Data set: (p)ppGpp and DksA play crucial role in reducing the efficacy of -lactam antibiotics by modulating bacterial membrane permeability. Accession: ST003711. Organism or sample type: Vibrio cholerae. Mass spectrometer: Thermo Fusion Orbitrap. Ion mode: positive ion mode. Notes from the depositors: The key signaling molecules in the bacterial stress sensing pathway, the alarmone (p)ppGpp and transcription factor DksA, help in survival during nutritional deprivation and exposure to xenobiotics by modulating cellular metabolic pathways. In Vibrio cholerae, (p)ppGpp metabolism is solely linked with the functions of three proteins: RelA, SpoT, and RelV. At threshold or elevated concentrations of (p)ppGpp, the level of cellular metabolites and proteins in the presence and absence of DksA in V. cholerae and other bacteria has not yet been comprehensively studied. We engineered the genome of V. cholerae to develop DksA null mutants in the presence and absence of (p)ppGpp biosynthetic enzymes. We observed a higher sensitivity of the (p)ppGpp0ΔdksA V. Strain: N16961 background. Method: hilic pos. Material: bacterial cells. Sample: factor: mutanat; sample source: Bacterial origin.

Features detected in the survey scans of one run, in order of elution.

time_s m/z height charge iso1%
211 172.1526 6.8e3 - -
211 474.5739 6.3e3 - -
211 482.5587 5.6e3 - -
211 832.6528 5.5e3 - -
211 454.9093 5.5e3 - -
211 490.2860 5.5e3 - -
211 515.1749 5.1e3 - -
213 418.9325 2.1e4 - -
213 537.1683 1.5e4 - -
213 530.8391 1.3e4 - -
213 282.2216 1.2e4 - -
213 285.0830 1.0e4 - -
213 884.4967 8.7e3 - -
213 662.7302 7.6e3 - -
213 606.7691 7.2e3 - -
213 678.7042 7.0e3 - -
213 664.7277 6.8e3 - -
213 588.7977 6.6e3 - -
213 100.0758 6.2e3 - -
213 372.6583 5.4e3 - -
213 892.4102 4.8e3 - -
213 764.3486 4.6e3 - -
213 217.1070 4.4e3 - -
213 891.4490 4.4e3 - -
215 291.0700 6.5e4 1 14
215 380.9766 2.6e4 - -
215 575.1249 2.0e4 - -
215 868.5226 1.0e4 - -
215 420.9299 9.7e3 - -
215 138.0428 9.3e3 - -
215 172.8514 6.9e3 - -
215 310.0455 6.3e3 - -
215 927.3163 6.0e3 - -
215 379.1366 5.6e3 - -
215 309.0481 5.3e3 - -
216 233.1497 1.6e4 - -
216 345.0000 1.2e4 - -
216 323.0389 9.3e3 - -
216 512.8678 9.0e3 - -
216 929.3136 7.9e3 - -
216 402.2336 7.7e3 - -
216 438.3792 5.8e3 - -
216 230.9222 5.7e3 - -
216 846.5569 5.6e3 - -
216 303.5978 5.5e3 - -
216 226.1589 5.3e3 - -
216 456.9064 4.8e3 - -
216 495.6009 4.7e3 - -
218 314.0917 2.7e4 - -
218 267.0724 2.0e4 - -
218 358.2073 1.2e4 - -
218 276.2534 6.6e3 - -
218 216.1594 6.4e3 - -
218 137.0652 4.9e3 - -
218 347.3156 4.4e3 - -
220 733.9965 6.4e4 - -
220 731.9994 5.6e4 - -
220 735.9934 5.4e4 - -
220 420.1376 3.6e4 - -
220 758.9200 2.8e4 - -
220 314.1809 1.5e4 - -
220 335.1105 1.0e4 - -
220 270.1547 9.3e3 - -
220 300.2017 6.4e3 - -
220 314.2173 5.4e3 - -
222 304.2032 3.3e4 1 18
222 458.0934 3.0e4 - -
222 259.1734 1.1e4 - -
222 253.1282 8.1e3 - -
222 264.2533 6.1e3 - -
222 351.3298 5.1e3 - -
222 532.4397 4.5e3 - -
224 235.1540 2.2e4 - -
224 291.0842 1.3e4 - -
224 247.0579 9.3e3 - -
224 637.6028 7.9e3 - -
224 381.8598 6.5e3 - -
224 152.0793 6.4e3 - -
224 124.0870 5.7e3 - -
224 302.7458 4.6e3 - -
224 306.3004 4.6e3 - -
225 565.6675 7.7e3 - -
227 153.0538 6.3e4 - -
227 754.9258 5.7e4 - -
227 183.0625 5.5e4 - -
227 752.9286 5.4e4 - -
227 756.9227 5.3e4 - -
227 168.0516 5.1e4 - -
227 210.1098 3.2e4 - -
227 758.9204 3.1e4 - -
227 771.8609 2.5e4 - -
227 182.0785 2.4e4 - -
227 210.0622 2.4e4 - -
227 334.1120 2.4e4 - -
227 750.9315 2.3e4 - -
227 156.0516 2.2e4 - -
227 153.0407 2.2e4 - -
227 184.0466 2.1e4 - -
227 181.0469 1.4e4 - -
227 263.1000 1.4e4 - -
227 202.0126 9.4e3 - -
227 140.0567 8.9e3 - -
227 304.1032 6.6e3 - -
227 319.1011 6.4e3 - -
227 209.1020 6.3e3 - -
227 110.0350 6.2e3 - -
229 325.0881 3.4e4 - -
229 385.3425 1.1e4 - -
229 487.7401 9.7e3 - -
229 566.0440 8.2e3 - -
229 247.9712 8.2e3 - -
229 635.6052 7.4e3 - -
229 621.6290 6.3e3 - -
229 241.9477 6.2e3 - -
229 364.8967 6.1e3 - -
229 285.9740 6.0e3 - -
229 152.0804 5.8e3 - -
229 489.7375 5.2e3 - -
229 440.8268 5.2e3 - -
229 531.7221 5.0e3 - -
229 320.2433 4.4e3 - -
229 321.9038 4.3e3 - -
231 191.0096 2.4e4 - -
231 395.8365 2.0e4 - -
231 488.9273 1.9e4 - -
231 415.8050 1.5e4 - -
231 550.0702 1.4e4 - -
231 219.0028 1.4e4 - -
231 545.6989 1.3e4 - -
231 472.9532 1.1e4 - -
231 481.4001 1.1e4 - -
231 627.1872 1.0e4 - -
231 474.9505 9.0e3 - -
231 638.7895 7.0e3 - -
231 379.8626 6.2e3 - -
231 399.2507 5.4e3 - -
231 588.6919 4.9e3 - -
232 413.8076 3.5e4 - -
232 211.9945 2.6e4 - -
232 248.0181 2.0e4 - -
232 490.9244 1.3e4 - -
232 684.2031 1.2e4 - -
232 337.8777 1.2e4 - -
232 167.0676 1.1e4 - -
232 471.7662 8.3e3 - -
232 263.9451 7.7e3 - -
232 166.0360 6.8e3 - -
232 559.6755 6.7e3 - -
232 529.7249 6.3e3 - -
232 473.7637 6.0e3 - -
232 622.8158 5.6e3 - -
232 485.7430 5.5e3 - -
232 711.5350 5.2e3 - -
232 359.8597 5.1e3 - -
232 221.0184 5.0e3 - -
232 603.6573 4.5e3 - -
232 293.1960 4.4e3 - -
232 218.0187 4.4e3 - -
234 155.0676 3.0e4 - -
234 411.8103 2.7e4 - -
234 397.8337 2.2e4 - -
234 154.0836 2.1e4 - -
234 306.1170 1.4e4 - -
234 257.9427 1.0e4 - -
234 399.8309 9.1e3 - -
234 414.9947 9.1e3 - -
234 197.1145 8.0e3 - -
234 543.7016 7.3e3 - -
234 135.0302 7.1e3 - -
234 152.0339 6.4e3 - -
234 180.0629 6.4e3 - -
234 273.1307 4.9e3 - -
234 623.6263 4.8e3 - -
236 398.1433 1.3e4 - -
236 561.6728 1.2e4 - -
236 563.6701 1.1e4 - -
236 287.1113 1.1e4 - -
236 339.8751 1.1e4 - -
236 446.2607 1.0e4 - -
236 123.0918 5.8e3 - -
236 697.5587 5.7e3 - -
236 693.5640 5.5e3 - -
236 695.5611 5.2e3 - -
236 552.0672 4.6e3 - -
236 104.9924 4.4e3 - -
238 547.6963 1.1e4 - -
238 505.1837 9.8e3 - -
238 203.0811 8.6e3 - -
238 118.1227 7.5e3 - -
238 306.0600 6.1e3 - -
238 269.2112 5.4e3 - -
238 469.7691 5.0e3 - -
238 639.6003 4.9e3 - -
240 685.2036 6.4e3 - -
241 300.1377 1.4e4 - -
241 136.1121 1.0e4 - -
241 409.2716 6.5e3 - -
241 846.5572 6.4e3 - -
241 329.1726 6.3e3 - -
241 819.3627 5.4e3 - -
